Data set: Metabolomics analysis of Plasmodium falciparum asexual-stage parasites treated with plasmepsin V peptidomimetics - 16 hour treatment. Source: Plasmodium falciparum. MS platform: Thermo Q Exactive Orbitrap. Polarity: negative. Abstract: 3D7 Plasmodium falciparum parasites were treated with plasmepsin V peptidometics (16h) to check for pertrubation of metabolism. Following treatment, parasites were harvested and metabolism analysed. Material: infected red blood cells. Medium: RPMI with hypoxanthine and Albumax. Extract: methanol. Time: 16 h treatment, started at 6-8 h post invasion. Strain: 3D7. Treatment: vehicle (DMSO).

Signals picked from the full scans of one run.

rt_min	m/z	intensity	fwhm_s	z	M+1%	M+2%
25.08	115.076	4.8e4	22	-	-	-
25.94	94.993	6.5e4	20	-	-	-
25.99	222.930	1.1e5	176	-	-	-
26.25	134.961	1.2e5	428	-	-	-
26.25	208.929	6.3e4	299	-	-	-
26.42	290.867	1.4e5	168	-	-	-
26.44	221.898	5.5e4	125	-	-	-
26.54	266.872	1.2e5	159	-	-	-
26.57	338.839	6.0e4	159	-	-	-
26.66	258.882	5.7e4	111	-	-	-
26.85	299.858	1.4e5	162	-	-	-
26.85	288.866	5.1e4	120	-	-	-
26.88	249.884	2.1e5	171	-	-	-
27.00	382.817	7.8e4	75	-	-	-
27.00	349.831	6.2e4	105	-	-	-
27.00	291.869	6.0e4	144	-	-	-
27.04	208.916	6.2e4	76	-	-	-
27.04	330.858	4.9e4	171	-	-	-
27.06	199.910	5.2e4	118	-	-	-
27.07	241.895	5.2e4	150	-	-	-
27.12	332.843	9.0e4	48	-	-	-
27.14	282.870	1.6e5	28	-	-	-
27.16	352.840	7.0e4	11	-	-	-
27.16	188.954	4.8e4	76	-	-	-
27.18	232.896	2.6e5	20	-	-	-
27.21	322.862	1.6e5	15	-	-	-
27.21	302.866	1.3e5	13	-	-	-
27.21	296.884	1.2e5	12	-	-	-
27.21	335.852	1.0e5	12	-	-	-
27.21	385.826	5.7e4	11	-	-	-
27.23	252.892	2.5e5	12	-	-	-
27.23	362.854	9.1e4	14	-	-	-
27.23	196.936	5.4e4	15	-	-	-
27.24	285.878	2.0e5	10	1	6	6
27.24	305.875	1.5e5	11	-	-	-
27.24	388.834	1.5e5	11	1	8	-
27.24	202.919	1.3e5	12	-	-	-
27.24	244.904	6.2e4	12	2	18	-
27.26	355.849	8.4e4	9	-	-	-
27.26	494.798	6.4e4	14	-	-	-
